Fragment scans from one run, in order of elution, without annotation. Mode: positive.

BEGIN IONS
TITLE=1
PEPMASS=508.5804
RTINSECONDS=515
209.0649 17
221.0997 28
251.1084 15
256.2498 135
257.2534 20
283.2502 124
284.2527 23
311.2845 18
461.2181 15
505.3188 16
508.5786 999
END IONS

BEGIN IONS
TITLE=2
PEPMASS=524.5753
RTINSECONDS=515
123.0165 15
177.0707 11
181.0625 10
237.0933 10
254.2713 10
268.2867 369
269.2872 40
272.2860 22
273.2822 23
282.3009 19
283.2506 27
296.3205 339
297.3245 74
298.3320 10
300.3145 40
301.3183 14
324.3487 12
506.5625 91
507.5716 42
508.5747 10
521.2894 11
522.2714 10
522.4910 15
522.5929 343
524.5740 999
END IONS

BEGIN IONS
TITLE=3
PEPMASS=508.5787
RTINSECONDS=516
97.0356 17
193.0654 21
254.2324 16
256.2497 134
256.2839 33
274.2672 19
283.2498 188
506.4875 18
506.5273 18
508.5776 999
END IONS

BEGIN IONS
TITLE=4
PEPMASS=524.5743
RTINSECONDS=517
193.0624 11
237.0945 23
268.2868 395
269.2883 76
272.2824 44
273.2857 25
277.1236 11
282.2985 16
283.2500 24
296.3195 428
297.3235 75
298.3251 11
300.3168 33
301.3160 25
341.1527 10
506.5641 95
507.5627 29
521.3865 10
522.5933 368
524.5740 999
END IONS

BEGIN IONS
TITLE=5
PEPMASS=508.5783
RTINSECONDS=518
193.0630 15
254.2712 17
256.2508 154
257.2863 22
283.2509 112
284.2827 16
505.5014 21
506.5103 16
508.5784 999
END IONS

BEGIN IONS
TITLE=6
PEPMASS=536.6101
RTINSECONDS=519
88.0433 7
109.0743 15
125.0740 7
177.0644 7
208.1890 22
237.0926 14
256.2493 45
257.2537 9
281.2848 35
282.2661 242
283.2662 50
284.2839 13
284.3236 17
285.3245 12
299.2960 60
311.2841 38
478.4927 16
533.4507 15
533.5021 8
534.4641 8
534.5906 14
536.6113 999
END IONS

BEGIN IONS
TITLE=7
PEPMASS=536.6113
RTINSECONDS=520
123.0131 7
208.1881 8
237.0963 13
249.1003 7
251.1060 10
254.2308 11
256.2481 43
281.2828 75
282.2671 334
283.2694 75
284.2816 15
284.3187 28
296.3231 9
299.2969 62
300.3045 17
311.2850 49
478.4547 6
478.4950 12
520.5798 6
533.3622 7
533.4669 9
534.3483 7
534.4689 10
534.5652 7
536.6099 999
END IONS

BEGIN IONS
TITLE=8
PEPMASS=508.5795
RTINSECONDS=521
123.0145 22
221.0974 19
249.0956 17
256.2492 154
281.0965 18
283.2491 124
284.2565 26
284.3219 22
335.1741 16
438.1956 22
506.2742 20
506.5030 16
508.5786 999
END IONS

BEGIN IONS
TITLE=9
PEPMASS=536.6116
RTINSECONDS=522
95.0565 8
109.0740 9
136.0898 9
163.0541 9
208.1879 15
237.0950 9
254.2340 7
256.2492 50
262.2386 8
264.2605 6
281.2835 52
282.2668 366
283.2688 60
284.2815 18
284.3211 31
285.2863 6
285.3204 8
296.3178 13
299.2929 47
300.3051 8
311.2811 26
380.4126 6
478.4988 14
479.2563 7
533.3698 6
533.4717 8
534.3469 8
534.5245 16
534.5942 18
536.6109 999
END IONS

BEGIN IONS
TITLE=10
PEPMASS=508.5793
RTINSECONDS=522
85.0696 18
228.2175 15
256.2492 150
256.2902 25
283.2512 120
284.2545 15
505.2697 18
505.5097 18
506.4750 15
508.5782 999
END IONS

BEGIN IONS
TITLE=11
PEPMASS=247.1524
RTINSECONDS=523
107.0327 117
124.0615 999
125.0664 44
148.0646 195
149.0664 18
165.0920 59
189.0963 28
206.1211 20
END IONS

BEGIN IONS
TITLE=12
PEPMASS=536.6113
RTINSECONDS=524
93.0400 8
123.0171 10
181.0646 7
208.1933 24
233.0938 7
237.0961 14
256.2509 33
281.2836 20
282.2666 221
283.2688 47
284.2854 19
284.3198 19
285.3239 16
299.2944 48
300.3110 11
311.2838 40
312.2907 8
475.2835 7
478.4977 15
520.5452 7
534.5241 18
536.6113 999
END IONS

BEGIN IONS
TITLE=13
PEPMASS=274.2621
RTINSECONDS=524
88.0447 60
100.0467 47
102.0609 57
106.0590 80
204.0744 46
212.2215 105
230.2322 92
254.2321 85
256.2504 194
274.2627 999
END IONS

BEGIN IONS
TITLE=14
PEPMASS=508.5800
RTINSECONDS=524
197.0594 16
209.0598 17
249.0968 17
253.0932 16
254.2696 24
256.2468 147
257.2504 24
276.1535 16
283.2518 182
311.2817 16
337.1230 16
438.1930 18
506.4634 17
506.5266 19
508.5789 999
END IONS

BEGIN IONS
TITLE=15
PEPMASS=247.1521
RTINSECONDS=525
83.0281 25
107.0321 104
124.0615 999
125.0661 80
148.0642 270
165.0927 30
END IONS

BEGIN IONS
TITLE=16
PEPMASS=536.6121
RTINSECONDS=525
97.0716 7
154.1038 7
179.0886 7
208.1879 7
209.1915 7
256.2470 46
257.2528 7
264.2541 10
281.2846 18
282.2664 185
283.2690 34
283.3144 7
284.2857 15
284.3237 13
285.3242 10
299.2978 38
311.2863 33
312.2914 10
478.4870 20
533.3670 7
533.4639 13
534.2584 6
534.4733 9
534.5977 15
536.6115 999
END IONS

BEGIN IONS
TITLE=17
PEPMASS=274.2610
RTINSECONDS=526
88.0463 52
102.0618 57
106.0594 48
212.2204 48
230.1223 36
230.2308 51
254.2297 74
256.2489 128
274.2623 999
END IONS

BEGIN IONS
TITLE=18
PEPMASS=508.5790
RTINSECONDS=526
123.0178 19
251.1113 19
254.2757 23
256.2500 150
256.2871 21
257.2525 29
257.2892 19
274.2612 51
283.2521 165
309.1552 17
325.1495 16
438.1955 17
508.5781 999
END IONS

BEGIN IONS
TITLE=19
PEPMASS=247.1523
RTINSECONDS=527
107.0331 49
124.0609 999
125.0650 37
148.0640 296
165.0931 113
189.0926 20
END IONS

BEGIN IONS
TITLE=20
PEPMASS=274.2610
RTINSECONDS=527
88.0455 62
212.2213 42
254.2314 139
256.2486 190
257.2506 57
274.2620 999
END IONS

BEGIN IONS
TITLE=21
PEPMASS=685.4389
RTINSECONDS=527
123.0186 39
264.2532 121
265.2405 60
270.2697 36
282.2674 279
283.2686 79
300.2786 177
301.2826 33
648.6243 70
664.6157 31
666.6393 271
667.6458 119
683.5248 35
683.5966 37
685.4349 999
END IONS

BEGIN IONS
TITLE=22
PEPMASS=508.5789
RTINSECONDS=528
102.0638 20
181.0679 23
195.0784 19
228.2194 18
237.0952 27
256.2490 189
283.2519 163
488.4716 21
508.5779 999
END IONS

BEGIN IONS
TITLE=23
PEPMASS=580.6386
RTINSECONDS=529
268.2875 87
295.1464 15
296.3204 188
297.3213 47
300.3148 21
311.2794 17
311.3376 16
324.3530 177
325.3523 32
352.3817 61
353.3912 20
356.3795 14
562.6273 113
563.6278 36
578.3300 14
578.5797 24
578.6579 30
580.6396 999
END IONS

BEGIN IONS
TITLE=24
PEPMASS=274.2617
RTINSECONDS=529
88.0448 46
106.0577 110
230.2339 50
232.1201 38
254.2350 143
256.2508 212
257.2516 89
272.2436 37
274.2623 999
END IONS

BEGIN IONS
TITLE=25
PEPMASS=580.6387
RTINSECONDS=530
237.0950 19
251.1162 19
268.2850 72
296.3203 178
297.3249 53
300.3163 13
310.3328 16
314.3282 13
324.3530 185
325.3582 37
328.3430 20
352.3846 58
353.3935 12
356.3816 14
562.6288 104
563.6348 42
564.6333 12
577.3364 17
578.6580 48
580.6391 999
END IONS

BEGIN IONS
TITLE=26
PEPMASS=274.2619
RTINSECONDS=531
88.0450 62
100.0474 45
102.0625 54
106.0590 119
212.2213 43
230.1256 47
230.2330 79
254.2331 164
255.2398 45
256.2495 177
257.2491 41
274.2606 999
END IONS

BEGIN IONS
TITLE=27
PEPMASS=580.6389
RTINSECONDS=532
85.0741 12
153.0314 18
209.0584 15
237.0913 12
247.1125 12
268.2877 78
277.1271 13
296.3188 207
297.3246 27
298.2621 13
301.3175 13
307.1800 15
309.1275 14
324.3529 247
325.3606 47
328.3536 18
352.3864 65
353.3809 21
356.3765 22
562.6309 87
563.6254 21
577.3319 16
577.4228 14
578.3127 13
578.5085 15
578.5556 14
578.6543 59
580.6386 999
END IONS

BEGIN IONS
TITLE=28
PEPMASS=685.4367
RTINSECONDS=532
153.0698 29
264.2551 76
265.2405 82
282.2699 120
283.2699 28
300.2749 74
301.2790 30
648.6269 33
649.6248 28
666.6484 73
667.6502 79
668.6505 32
682.6434 31
683.3656 33
683.4945 28
683.5940 55
685.4391 999
END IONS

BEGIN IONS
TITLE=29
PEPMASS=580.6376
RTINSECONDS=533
123.0152 11
268.2856 57
282.2987 19
296.3195 178
297.3228 61
300.3167 27
301.3127 11
310.3360 18
324.3517 162
325.3560 66
328.3484 24
352.3837 49
353.3928 25
562.6290 59
563.6274 48
564.6389 12
577.3817 12
578.5949 14
578.6367 19
580.6377 999
END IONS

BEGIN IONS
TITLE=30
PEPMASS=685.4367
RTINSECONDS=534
123.0152 25
123.0543 24
145.0778 24
253.0913 35
264.2515 33
265.2596 24
282.2692 148
300.2814 72
359.0157 26
648.6365 25
666.6376 130
667.6464 52
668.6505 25
683.5338 24
683.6005 55
683.6297 71
685.4354 999
END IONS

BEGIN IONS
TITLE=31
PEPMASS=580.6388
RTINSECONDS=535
209.0631 13
268.2869 34
277.1269 11
282.2738 11
282.3022 28
283.2531 18
296.3197 192
297.3251 53
300.3145 21
310.3354 11
311.2853 11
324.3528 191
325.3578 23
328.3511 28
352.3874 46
562.6288 69
563.6420 28
577.3315 12
577.3801 18
578.5030 12
578.6553 48
580.6385 999
END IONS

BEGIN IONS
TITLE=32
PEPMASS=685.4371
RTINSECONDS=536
264.2510 49
265.2456 37
282.2687 111
300.2818 31
666.6328 59
667.6442 26
682.4135 26
682.5784 28
682.6340 26
683.4340 46
683.5337 37
683.5747 43
683.6281 42
685.4374 999
END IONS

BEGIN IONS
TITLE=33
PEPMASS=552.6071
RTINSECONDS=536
268.2881 17
282.3044 21
294.3057 7
296.3199 581
297.3231 124
298.3318 21
300.3153 68
301.3173 18
324.3526 10
534.5961 84
535.5974 27
536.6035 7
550.6278 143
552.6064 999
END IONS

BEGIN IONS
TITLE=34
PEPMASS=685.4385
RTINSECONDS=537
282.2677 137
300.2798 70
308.2106 35
323.1380 47
666.6495 84
667.6459 50
668.6535 38
683.3557 43
683.4013 42
683.5815 97
683.6313 110
685.4382 999
END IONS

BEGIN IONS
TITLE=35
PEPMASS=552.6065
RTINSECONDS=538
123.0162 7
268.2867 19
269.2872 10
282.3052 25
283.2575 7
283.3065 7
296.3203 646
297.3234 151
298.3290 21
300.3162 67
301.3185 18
324.3503 11
534.5955 81
535.5989 37
536.6118 9
550.6269 136
552.6063 999
END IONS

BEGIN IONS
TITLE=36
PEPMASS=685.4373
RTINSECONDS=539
211.0846 28
264.2546 74
282.2672 125
300.2759 40
308.2049 29
666.6442 57
667.6423 36
682.5656 34
683.3542 37
683.4415 47
683.5543 28
683.6089 59
685.4377 999
END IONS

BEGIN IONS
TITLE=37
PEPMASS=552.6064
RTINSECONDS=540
58.0324 8
268.2885 18
282.3011 24
283.2513 8
296.3199 645
297.3239 134
298.3303 12
300.3153 67
301.3158 20
324.3536 18
325.3572 9
534.5947 77
535.6020 36
536.5997 11
550.5040 9
550.6258 137
552.6058 999
END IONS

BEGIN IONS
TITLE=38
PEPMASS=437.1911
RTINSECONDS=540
100.0824 51
181.0650 70
193.0630 53
209.0616 95
221.1004 54
237.0938 107
325.1600 52
377.2559 55
434.2581 56
435.1978 105
435.2621 101
437.1879 999
END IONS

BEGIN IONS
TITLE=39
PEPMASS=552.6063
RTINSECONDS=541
268.2858 8
282.3029 23
283.2517 8
296.3200 639
297.3239 146
298.3317 10
300.3147 73
301.3187 14
324.3487 13
534.5940 91
535.5974 45
550.6265 116
552.6064 999
END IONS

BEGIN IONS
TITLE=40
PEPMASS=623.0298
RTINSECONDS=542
125.9665 46
269.9245 57
274.9185 52
287.9369 56
289.9319 88
291.9236 59
331.9475 78
333.9397 52
336.9417 40
351.9522 94
353.9503 44
393.9647 127
395.9602 40
413.9727 118
415.9623 108
455.9853 211
457.9768 40
475.9868 176
477.9851 387
478.9839 43
540.0037 999
541.0093 129
558.0134 244
559.0204 47
620.7080 329
623.0320 920
END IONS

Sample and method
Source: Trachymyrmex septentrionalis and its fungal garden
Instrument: impact HD
Run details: material: fungus garden; latitude and longitude as deposited: 34.92 N, 79.35 W; extract: dichloromethane:methanol 2:1; chamber: top
Title: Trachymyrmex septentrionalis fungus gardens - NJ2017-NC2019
